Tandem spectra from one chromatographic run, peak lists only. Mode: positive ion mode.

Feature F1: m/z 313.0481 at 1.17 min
109.1009[1000]
294.0626[716]
145.0383[601]
123.0463[558]
133.1282[528]
293.0838[449]
238.8273[415]
280.0727[412]
215.0844[401]
257.0967[329]
219.1094[318]
137.0361[316]
276.9534[312]
251.0966[303]
294.9884[295]
163.1023[294]
278.9622[282]
275.2215[277]
265.9890[272]
164.0533[267]
281.0270[264]
136.0287[263]
195.1418[256]
295.8570[241]
156.9592[233]
154.9874[232]
237.8707[222]
269.0026[216]

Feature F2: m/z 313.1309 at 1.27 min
293.0460[1000]
133.0593[769]
237.1907[615]
123.1104[561]
279.1021[520]
294.0236[500]
296.0953[484]
294.8360[403]
206.0949[403]
239.0869[388]
277.0532[375]
145.0107[336]
294.1989[321]
151.1055[313]
257.3025[284]
146.0202[269]
295.1228[258]
207.0464[235]
254.0219[197]
199.0218[194]
242.7405[192]
227.2415[191]
121.0840[185]
192.9951[175]
280.8744[173]
163.0531[172]
278.2052[168]
111.0630[167]

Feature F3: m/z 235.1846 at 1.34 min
205.0831[1000]
217.0769[970]
202.0844[852]
159.1597[745]
131.1030[727]
157.1071[581]
215.0454[545]
123.1113[520]
175.1082[517]
201.1108[493]
189.2064[482]
203.1753[482]
191.0404[437]
206.7960[434]
172.8920[411]
179.1164[407]
143.9776[322]
220.0533[299]
208.9279[293]
117.1466[282]
136.1142[260]
187.0219[255]
178.1468[225]
107.1468[216]
175.9278[207]
202.9012[201]
160.9278[185]
207.1107[157]

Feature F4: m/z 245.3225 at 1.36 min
120.0643[1000]
217.0938[423]
227.0283[262]
141.0780[231]
200.1418[224]
225.0696[215]
228.1384[197]
186.2366[186]
226.0576[133]
227.7410[130]
151.1155[128]
193.0530[122]
215.0467[119]
201.1706[110]
194.9910[105]
185.9231[93]
153.0256[79]
117.0530[73]
223.8657[63]
189.0737[60]
202.0219[52]
171.0530[49]
168.9938[49]
167.0668[47]
243.8026[44]
194.1151[43]
211.9592[41]
208.1138[35]

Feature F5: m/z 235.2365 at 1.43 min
206.9694[1000]
189.0661[741]
193.9314[636]
191.0479[553]
216.0346[469]
203.0867[433]
215.0298[408]
175.1956[377]
122.1153[352]
161.1372[338]
142.0709[323]
217.1170[310]
204.9594[281]
137.0532[272]
218.9825[267]
199.2432[237]
123.1158[223]
159.0933[222]
192.0528[219]
157.1040[197]
185.1924[196]
165.1226[187]
176.0060[176]
201.0531[175]
177.9898[170]
147.0529[169]
206.0532[159]
202.1466[122]

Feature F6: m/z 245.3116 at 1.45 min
217.0782[1000]
120.0618[823]
186.1448[237]
226.0496[204]
226.9787[160]
185.0780[148]
174.9892[124]
228.1506[119]
240.9186[111]
225.0273[108]
141.0490[105]
131.0546[105]
215.0142[97]
196.9519[90]
172.1157[86]
211.1154[79]
191.1470[66]
243.0533[65]
113.0148[62]
129.1271[60]
184.0807[60]
155.9889[54]
145.9594[51]
154.1017[50]
149.0217[49]
208.1653[47]
229.8969[42]
218.0980[40]

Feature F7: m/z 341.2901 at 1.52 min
322.1582[1000]
304.3350[949]
323.0498[839]
320.2103[812]
285.2385[750]
325.0796[607]
289.0845[568]
305.1390[553]
274.0529[460]
279.0468[440]
239.1555[433]
296.1144[421]
138.0700[416]
324.2781[406]
337.8455[402]
265.1943[401]
268.1170[400]
109.0952[395]
294.0529[395]
111.0827[374]
149.1631[361]
248.9608[349]
319.0152[345]
283.2455[337]
166.8699[333]
297.2554[313]
329.8341[305]
234.0531[298]

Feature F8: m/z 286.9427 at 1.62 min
165.0466[1000]
270.0959[411]
227.1300[386]
209.1300[378]
258.0597[326]
269.1213[261]
171.0844[244]
241.0507[236]
267.1159[206]
187.1294[204]
135.1286[197]
270.8516[183]
253.0349[174]
211.0691[173]
222.8656[168]
285.2720[158]
267.8544[157]
259.0617[153]
219.0205[141]
161.0353[137]
255.0210[134]
237.0294[134]
147.1713[130]
169.0872[127]
243.0895[126]
268.0756[125]
152.9591[118]
139.0757[116]

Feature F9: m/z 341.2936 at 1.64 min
322.1345[1000]
324.1932[931]
268.0577[654]
323.0724[632]
109.1256[631]
135.1338[527]
324.8492[505]
183.1467[472]
308.0615[434]
265.2053[410]
335.0237[380]
309.9551[344]
299.0243[337]
123.0767[312]
197.1334[295]
191.0639[287]
149.0627[262]
325.0790[250]
188.9592[249]
297.7438[241]
294.2554[217]
328.9904[214]
299.9284[214]
306.1272[212]
338.8672[204]
250.0653[200]
239.2096[199]
198.9239[190]

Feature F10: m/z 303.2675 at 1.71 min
248.0500[1000]
280.7465[647]
285.2504[583]
163.1629[439]
283.1265[420]
257.0184[312]
180.9970[307]
259.0552[286]
207.0131[284]
286.0112[264]
235.0742[257]
155.0267[253]
284.0708[245]
249.0297[226]
194.9957[190]
253.1093[171]
191.1053[160]
267.0069[159]
283.8708[148]
278.8029[140]
157.1084[134]
189.1152[126]
284.3163[125]
199.1547[125]
148.1099[120]
109.1187[114]
272.0858[109]
187.1217[108]

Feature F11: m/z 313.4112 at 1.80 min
109.1053[1000]
257.0778[860]
123.1339[674]
294.0603[626]
251.9945[586]
269.1489[575]
151.0982[568]
133.1443[545]
278.0974[519]
297.3646[497]
173.1266[455]
251.1201[434]
295.0382[408]
225.1323[380]
144.9946[361]
295.9663[359]
297.0693[329]
189.0279[317]
253.9495[314]
111.1317[309]
239.2859[305]
208.9282[304]
172.1521[293]
299.7368[281]
264.0889[263]
258.9904[260]
137.0524[254]
135.0371[246]

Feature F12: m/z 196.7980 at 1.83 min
179.0399[1000]
167.0300[755]
193.8345[391]
133.1082[347]
180.1471[333]
151.0199[316]
176.9279[234]
174.8342[120]

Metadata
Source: Fungi
MS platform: amaZon X
Preparation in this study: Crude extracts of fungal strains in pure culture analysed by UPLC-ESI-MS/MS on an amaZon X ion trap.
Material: crude extract of pure fungal culture
Method: UPLC-ESI-MS/MS, amaZon X
Setting: root endosphere isolate
Project: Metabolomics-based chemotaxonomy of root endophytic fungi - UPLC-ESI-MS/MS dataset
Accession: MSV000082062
